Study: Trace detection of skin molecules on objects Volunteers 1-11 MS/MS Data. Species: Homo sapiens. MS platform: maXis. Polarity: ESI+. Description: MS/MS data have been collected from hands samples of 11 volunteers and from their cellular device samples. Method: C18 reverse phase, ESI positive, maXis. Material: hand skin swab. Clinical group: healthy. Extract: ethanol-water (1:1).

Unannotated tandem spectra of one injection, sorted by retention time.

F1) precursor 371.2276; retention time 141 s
97.0302 | 3274; 162.0930 | 3213; 177.1115 | 5635; 178.0627 | 3879; 214.1080 | 3333; 243.1374 | 3152; 263.1030 | 3152; 345.6653 | 3394; 348.9456 | 3696; 357.4038 | 3999; 366.1992 | 3696; 366.4200 | 3696; 369.7090 | 3577; 371.2277 | 10000

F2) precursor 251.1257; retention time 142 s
120.0820 | 5479; 135.0103 | 2864; 144.0231 | 2462; 166.0544 | 2261; 175.0562 | 2764; 192.0489 | 2462; 207.1120 | 3167; 225.1874 | 3167; 235.1270 | 2512; 237.7988 | 2915; 240.1385 | 3567; 244.1214 | 2512; 249.1533 | 2764; 251.1255 | 10000

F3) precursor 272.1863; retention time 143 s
128.9467 | 1740; 133.0440 | 2134; 138.1014 | 1699; 169.0872 | 1740; 179.9502 | 1740; 210.1138 | 2134; 214.8743 | 2056; 228.1578 | 1779; 245.0795 | 1897; 247.0481 | 1937; 253.1151 | 1818; 256.0631 | 2292; 265.0681 | 2490; 272.1879 | 10000

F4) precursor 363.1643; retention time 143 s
162.0879 | 1428; 176.0866 | 1646; 181.0446 | 1460; 223.0971 | 1428; 235.0656 | 1522; 250.0943 | 1802; 251.1602 | 1646; 268.1336 | 1615; 284.1212 | 1460; 305.1402 | 1490; 325.8603 | 1957; 333.1239 | 1398; 335.6989 | 1646; 363.1622 | 10000

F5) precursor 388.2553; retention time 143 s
84.0505 | 4277; 89.0607 | 3552; 143.1175 | 3684; 203.1044 | 3486; 206.1428 | 3420; 270.0520 | 3420; 285.1983 | 4473; 295.1107 | 3420; 307.1378 | 4080; 311.1838 | 3618; 313.0461 | 3420; 370.0916 | 4014; 371.2294 | 10000; 372.2247 | 4868

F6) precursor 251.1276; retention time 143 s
130.0036 | 3167; 149.0572 | 3167; 163.0312 | 2878; 173.0515 | 3525; 191.0139 | 3093; 191.0497 | 3093; 195.1121 | 3167; 211.0807 | 3596; 217.7966 | 4102; 225.7877 | 3596; 232.0860 | 4460; 233.1143 | 3237; 237.8049 | 4316; 251.1271 | 10000

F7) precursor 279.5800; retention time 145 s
86.0977 | 4443; 185.0833 | 3730; 205.0847 | 4048; 207.0690 | 3730; 223.0525 | 4443; 235.1380 | 4048; 237.0326 | 4126; 239.9998 | 4524; 245.0795 | 3809; 253.0549 | 4207; 260.0889 | 4761; 268.0722 | 10000; 272.7781 | 4683; 277.0816 | 3889

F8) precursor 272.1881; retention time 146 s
107.0503 | 1531; 123.0863 | 1688; 123.1205 | 2744; 125.9314 | 1240; 156.0777 | 1293; 158.9582 | 1399; 167.1093 | 1293; 168.9449 | 1345; 194.0384 | 1345; 194.1104 | 1267; 212.1482 | 1399; 237.0693 | 1504; 253.0485 | 1504; 272.1845 | 10000

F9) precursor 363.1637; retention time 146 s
84.0832 | 1354; 86.0939 | 1284; 104.0589 | 1193; 143.1160 | 1261; 217.1044 | 1238; 253.0643 | 1261; 266.1635 | 1628; 273.0934 | 1169; 305.1609 | 2637; 338.1520 | 1147; 341.2017 | 1261; 343.2216 | 1514; 361.2831 | 1193; 363.1612 | 10000

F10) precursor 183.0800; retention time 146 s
83.0215 | 4958; 84.0431 | 3613; 97.9649 | 3782; 113.9593 | 3613; 115.9767 | 4790; 125.9827 | 4707; 141.9563 | 5884; 143.0318 | 3613; 159.9709 | 10000; 160.9630 | 3950; 161.0665 | 3613; 162.0093 | 4539; 173.0645 | 4370; 177.0591 | 5127

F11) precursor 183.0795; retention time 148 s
89.9375 | 865; 114.0910 | 1034; 123.0775 | 865; 141.9752 | 1090; 141.9918 | 883; 145.0607 | 1241; 145.1182 | 902; 155.1299 | 996; 161.0652 | 959; 163.9644 | 789; 166.0440 | 789; 169.0664 | 1354; 179.0042 | 695; 183.0791 | 10000

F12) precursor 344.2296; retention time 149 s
116.0688 | 3450; 133.0788 | 5562; 167.1170 | 3381; 177.1058 | 3591; 189.1203 | 4719; 191.0743 | 3311; 195.1181 | 3591; 212.0932 | 3381; 215.0987 | 4226; 227.1404 | 4719; 240.1445 | 3521; 284.1679 | 3804; 297.1195 | 3521; 327.2005 | 10000

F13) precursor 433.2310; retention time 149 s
157.1379 | 4246; 203.0654 | 5469; 256.1278 | 10000; 284.1248 | 4819; 302.1334 | 6187; 303.1303 | 5972; 321.1454 | 4172; 334.1264 | 4675; 364.1656 | 4390; 373.6659 | 4460; 395.6995 | 4675; 421.2248 | 4316; 431.1948 | 4172; 433.2295 | 5107

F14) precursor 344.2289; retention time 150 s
84.0432 | 7502; 129.1028 | 7646; 133.0985 | 7502; 167.0751 | 9856; 180.0383 | 7944; 189.1165 | 7502; 212.0860 | 7795; 214.1141 | 7502; 229.0299 | 8236; 258.1169 | 8236; 286.2843 | 8974; 313.1799 | 7354; 334.0903 | 8826; 334.9597 | 10000

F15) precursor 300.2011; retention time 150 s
85.0288 | 3655; 123.1129 | 5239; 156.9885 | 4207; 159.0912 | 4827; 173.0777 | 3723; 177.9707 | 3862; 191.1542 | 3794; 193.1379 | 8896; 216.1242 | 4207; 243.1492 | 3723; 293.0814 | 4070; 293.1938 | 3931; 298.1114 | 3794; 300.1991 | 10000

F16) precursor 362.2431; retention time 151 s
102.0541 | 954; 129.1027 | 664; 141.0834 | 652; 161.0566 | 749; 165.0667 | 628; 202.0571 | 724; 230.1330 | 737; 232.1498 | 676; 243.1313 | 592; 328.1624 | 688; 340.7284 | 785; 342.2206 | 640; 360.2145 | 1063; 362.2404 | 10000

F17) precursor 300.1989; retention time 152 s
104.0550 | 2256; 123.1188 | 3022; 143.0933 | 2595; 159.0627 | 2256; 183.1016 | 2510; 193.1394 | 3660; 202.1109 | 2297; 216.1211 | 3574; 249.1723 | 2808; 250.1495 | 2510; 281.1530 | 2468; 285.1414 | 2383; 294.1738 | 4468; 300.1993 | 10000

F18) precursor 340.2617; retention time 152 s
120.0865 | 5103; 143.1152 | 5901; 157.0983 | 5103; 209.1650 | 8901; 215.0727 | 5502; 226.1197 | 5300; 250.1842 | 5802; 277.1646 | 6201; 292.8909 | 5000; 296.1164 | 5201; 299.1529 | 5403; 301.6693 | 7802; 322.2467 | 10000; 338.2146 | 5300

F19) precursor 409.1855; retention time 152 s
99.0487 | 1532; 175.0879 | 1742; 183.0935 | 1682; 206.0031 | 1442; 265.1622 | 1442; 278.1634 | 2222; 338.1598 | 1862; 349.1772 | 3604; 380.1532 | 1652; 390.8723 | 1682; 397.2087 | 1621; 407.1868 | 10000; 407.2292 | 2252; 409.1860 | 4443

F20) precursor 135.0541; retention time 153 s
111.9935 | 3857; 130.0717 | 472; 135.0512 | 10000

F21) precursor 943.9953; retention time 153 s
218.1139 | 2114; 318.1695 | 1870; 339.1552 | 2155; 348.1067 | 1992; 355.1778 | 2399; 372.1301 | 2155; 376.1039 | 2236; 464.4895 | 1910; 690.1818 | 2032; 696.3348 | 2073; 758.8358 | 1910; 812.3771 | 2399; 942.2906 | 2520; 943.9893 | 10000

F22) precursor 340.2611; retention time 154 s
116.0732 | 2072; 181.0458 | 3027; 196.0746 | 2191; 201.1048 | 2112; 209.1647 | 4661; 225.1367 | 2351; 227.1812 | 5815; 262.8934 | 2271; 293.1665 | 2072; 297.1541 | 2072; 322.2495 | 7847; 323.2523 | 3586; 324.2182 | 2191; 340.2608 | 10000

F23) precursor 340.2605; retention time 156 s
114.0916 | 3225; 136.0754 | 2408; 178.0900 | 2081; 179.0814 | 2449; 181.0430 | 2041; 183.1363 | 2327; 209.1640 | 3877; 227.1744 | 2490; 237.0080 | 2041; 272.8864 | 2245; 279.1512 | 2123; 281.0985 | 2000; 322.2512 | 8203; 340.2592 | 10000

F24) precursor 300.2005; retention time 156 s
87.0488 | 2321; 123.1163 | 2080; 132.0867 | 2000; 143.0984 | 2159; 183.0717 | 2321; 193.1372 | 6680; 202.1109 | 3679; 203.1127 | 1960; 239.2392 | 1960; 250.8512 | 2400; 257.2483 | 2280; 263.1263 | 2040; 269.1407 | 2321; 300.1974 | 10000

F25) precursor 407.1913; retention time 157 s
173.0173 | 1241; 186.1307 | 1153; 200.0997 | 1263; 239.0886 | 1175; 293.1050 | 1175; 339.6789 | 1198; 349.1827 | 2328; 387.2666 | 1153; 392.0051 | 1241; 396.6734 | 1287; 405.0995 | 1131; 405.1942 | 1752; 405.2177 | 2861; 407.1882 | 10000

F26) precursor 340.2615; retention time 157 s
99.0447 | 2649; 114.0910 | 3875; 133.0921 | 2727; 163.0769 | 2372; 166.1235 | 2174; 167.0862 | 2292; 205.1103 | 2213; 243.0908 | 2332; 273.1526 | 2292; 295.1858 | 2610; 320.6859 | 2213; 322.2526 | 2568; 328.1837 | 2649; 340.2594 | 10000

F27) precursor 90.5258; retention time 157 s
78.6216 | 3872; 79.0154 | 7095; 79.5201 | 5161; 88.0219 | 10000; 90.5268 | 2742

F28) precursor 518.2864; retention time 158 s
98.0574 | 1947; 147.0751 | 2046; 203.1383 | 2046; 324.0855 | 2145; 347.2015 | 2112; 382.6931 | 1914; 399.2295 | 2112; 411.2089 | 3730; 411.7136 | 3103; 473.0279 | 2244; 502.3154 | 1980; 512.6229 | 1980; 516.2756 | 1980; 518.2830 | 10000

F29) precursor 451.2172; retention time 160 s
218.8810 | 1048; 305.0847 | 1066; 316.6810 | 1172; 339.1879 | 1013; 354.2074 | 1048; 393.2122 | 1101; 406.2572 | 1439; 415.1851 | 1048; 418.2341 | 1048; 424.9395 | 1190; 444.2284 | 1296; 449.1019 | 1030; 449.4771 | 1385; 451.2146 | 10000

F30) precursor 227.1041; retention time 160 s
91.0557 | 1350; 93.0728 | 1532; 113.0229 | 1221; 152.0563 | 1428; 174.0760 | 1169; 183.0771 | 3196; 185.0199 | 1714; 187.0299 | 1143; 189.0372 | 1117; 204.0806 | 1455; 205.0895 | 2156; 207.0576 | 1039; 209.9812 | 1117; 227.1044 | 10000
